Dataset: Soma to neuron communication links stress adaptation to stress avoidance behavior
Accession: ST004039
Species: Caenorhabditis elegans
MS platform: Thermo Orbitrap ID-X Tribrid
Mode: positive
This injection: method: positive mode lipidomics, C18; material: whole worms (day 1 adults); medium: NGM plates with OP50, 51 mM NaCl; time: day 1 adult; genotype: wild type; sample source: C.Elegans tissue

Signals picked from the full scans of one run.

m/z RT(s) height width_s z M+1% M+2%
614.4836 1293 4.9e5 310 - - -
1068.9880 1293 2.0e5 8 - - -
895.8478 1294 2.0e6 17 1 34 10
986.9465 1294 7.6e5 12 1 68 -
1010.9101 1294 4.5e5 14 1 102 -
658.5100 1294 4.2e5 197 - - -
480.3958 1294 3.8e5 86 - - -
577.5552 1294 3.4e5 6 1 41 -
937.8191 1294 3.1e5 8 1 64 -
966.9313 1294 2.8e5 15 - - -
702.5360 1294 2.8e5 330 - - -
932.8137 1294 2.4e5 6 - - -
1005.9599 1296 2.0e6 14 1 32 -
928.8685 1296 1.2e6 12 1 67 -
975.9499 1296 9.9e5 14 - - -
1022.9101 1296 7.5e5 6 1 84 -
526.4312 1296 6.8e5 304 - - -
570.4574 1296 6.2e5 301 1 33 9
750.5581 1296 5.4e5 296 - - -
979.9402 1296 4.6e5 21 1 39 -
556.4418 1296 3.6e5 304 1 41 -
496.4207 1296 3.6e5 308 1 40 -
584.4731 1296 3.5e5 308 - - -
591.5712 1296 2.6e5 9 1 43 -
663.4532 1296 1.9e5 305 - - -
1056.9884 1297 9.8e5 9 1 62 -
764.5740 1297 6.9e5 93 1 51 16
910.8703 1297 4.5e5 9 - - -
540.4469 1297 3.9e5 307 - - -
951.8353 1297 3.4e5 8 1 75 -
615.4871 1297 2.1e5 303 - - -
956.8999 1297 1.9e5 18 - - -
998.9105 1299 2.0e6 8 1 67 -
944.8998 1299 7.9e5 17 - - -
1036.9261 1299 6.7e5 6 1 81 -
934.9114 1299 6.5e5 11 1 81 21
942.8843 1299 6.3e5 12 1 66 -
874.7858 1299 5.7e5 46 - - -
1000.9620 1299 4.2e5 9 1 59 -
438.3789 1299 4.0e5 122 - - -
949.9330 1299 3.9e5 11 1 42 -
468.3894 1299 3.6e5 300 1 34 -
863.7892 1299 3.3e5 55 - - -
848.7702 1299 3.2e5 49 - - -
900.8014 1299 2.1e5 62 1 57 -
879.8566 1300 1.9e6 9 1 29 7
1024.9255 1300 5.6e5 12 1 73 -
257.1682 1300 3.4e5 291 1 16 -
385.3464 1300 2.6e5 303 - - -
939.8354 1300 2.0e5 8 1 87 38
957.9016 1300 1.9e5 18 - - -
1019.9747 1302 1.3e6 12 1 41 10
1012.9260 1302 8.7e5 9 1 74 -
482.4050 1302 6.2e5 305 - - -
256.2634 1302 4.2e5 298 - - -
512.4155 1302 4.2e5 303 - - -
1071.0044 1302 2.5e5 12 1 73 -
930.8844 1303 2.5e6 9 1 64 -
974.9462 1303 1.5e6 12 - - -
988.9619 1303 9.7e5 8 1 74 -
945.9016 1303 6.0e5 17 - - -
1038.9400 1303 4.2e5 14 1 89 -
965.8511 1303 3.8e5 11 1 59 -
976.9558 1303 3.3e5 15 - - -
909.8248 1303 2.3e5 8 1 82 -
1044.9885 1305 2.1e6 14 1 71 30
951.9076 1305 5.5e5 11 1 19 -
1033.9897 1305 5.1e5 20 1 42 -
1050.9418 1305 4.2e5 12 1 94 -
600.4680 1305 3.5e5 308 - - -
924.8857 1305 3.2e5 9 - - -
1481.2694 1305 1.9e5 11 1 99 98
1059.0045 1306 1.2e6 8 1 75 30
979.8662 1306 3.9e5 8 1 75 -
383.3308 1306 2.1e5 299 - - -
918.8830 1308 2.3e6 20 1 68 -
1026.9418 1308 7.0e5 14 1 77 -
946.9145 1308 6.1e5 9 1 61 -
464.3733 1308 5.0e5 288 1 32 -
460.3632 1308 4.1e5 289 - - -
1064.9575 1308 3.8e5 6 1 66 -
963.9491 1308 2.7e5 6 - - -
1495.2860 1308 2.1e5 11 1 92 77
1085.0207 1308 2.0e5 9 1 79 -
938.8992 1308 1.9e5 15 1 24 -
1014.9420 1309 2.2e6 8 1 79 -
284.2947 1309 2.7e5 295 - - -
991.9454 1311 1.4e6 18 - - -
1263.1868 1311 1.2e6 6 1 104 -
1040.9572 1311 4.9e5 9 1 78 -
1048.0056 1311 3.2e5 14 1 41 -
751.5616 1311 2.8e5 291 - - -
1052.9554 1311 2.6e5 17 1 91 -
967.8669 1311 2.3e5 6 1 66 -
688.5203 1311 1.8e5 308 - - -
1054.9726 1312 3.2e5 15 1 81 -
993.8821 1314 2.3e5 8 1 77 -
960.9309 1314 2.1e5 6 - - -
279.1590 1315 8.0e5 291 - - -
1073.0207 1315 5.0e5 11 1 81 37
1239.0990 1315 3.8e5 8 1 102 -
274.2740 1315 1.9e5 290 - - -
1028.9576 1317 1.5e6 15 1 78 -
288.2532 1317 7.3e5 290 - - -
1087.0365 1317 3.4e5 9 1 77 37
1007.8979 1317 2.3e5 8 1 80 -
1042.9735 1318 1.1e6 8 1 78 -
1253.1149 1318 4.6e5 6 1 86 46
920.9001 1318 4.0e5 8 1 64 -
1056.9886 1318 3.6e5 21 1 97 -
1267.1300 1320 2.9e5 11 1 103 48
1068.9886 1320 1.9e5 15 1 93 -
1331.2500 1322 3.0e5 5 1 113 -
1241.1137 1322 2.2e5 6 1 84 -
1005.9607 1323 1.1e6 17 - - -
934.9158 1325 2.0e5 8 1 72 22
1030.9734 1328 2.6e6 17 1 79 -
1281.1458 1328 3.4e5 6 1 97 46
263.2692 1328 2.8e5 296 - - -
1044.9889 1329 1.7e6 9 1 74 -
1073.0209 1329 5.1e5 7 1 77 -
393.2908 1329 2.3e5 291 - - -
1071.0050 1330 2.6e5 7 1 92 -
948.9319 1330 2.0e5 9 1 76 -
1191.0835 1346 3.0e5 5 1 86 37
1219.1152 1360 2.0e5 6 1 85 41
902.8168 1405 1.0e6 3 1 67 -
888.8010 1405 9.1e5 3 1 66 -
916.8327 1405 7.1e5 3 1 65 -
876.8013 1405 6.3e5 3 1 58 26
874.7854 1405 6.0e5 3 1 71 -
862.7855 1405 6.0e5 3 1 51 -
890.8168 1405 5.9e5 3 1 64 29
860.7697 1405 5.3e5 3 1 59 -
930.8486 1405 4.8e5 3 1 70 -
848.7699 1405 4.7e5 3 1 53 -
944.8649 1405 2.9e5 3 - - -
905.8360 1405 2.5e5 3 1 41 -
900.8011 1405 2.3e5 3 1 68 -
834.7544 1405 2.1e5 3 1 55 -
914.8171 1405 2.0e5 3 1 72 -
919.8512 1405 2.0e5 4 1 44 -
928.8325 1405 2.0e5 3 1 82 -
449.3373 1552 5.7e5 179 - - -
310.2352 1552 1.8e5 202 - - -
436.3419 1557 2.2e6 272 1 28 -
413.2660 1557 1.4e6 214 1 29 -
916.8328 1578 2.0e5 2 - - -
281.9521 1580 3.4e5 7 - - -
363.9550 1580 2.4e5 7 - - -
433.0044 1582 2.1e6 6 1 11 -
515.0075 1582 1.3e6 6 1 13 -
351.0014 1582 1.2e6 6 - - -
362.9572 1582 5.6e5 7 - - -
280.9542 1582 5.4e5 7 - - -
556.9956 1582 4.9e5 6 - - -
271.9729 1582 3.7e5 8 - - -
638.9987 1582 3.0e5 6 - - -
284.9723 1582 3.0e5 6 - - -
340.2342 1582 2.9e5 5 - - -
296.2080 1582 2.5e5 6 - - -
262.9814 1582 2.4e5 7 - - -
344.9844 1582 2.3e5 6 - - -
444.9602 1582 2.1e5 5 - - -
282.9497 1582 2.0e5 7 - - -
284.9933 1582 1.9e5 6 - - -
271.1150 1591 2.1e5 26 - - -
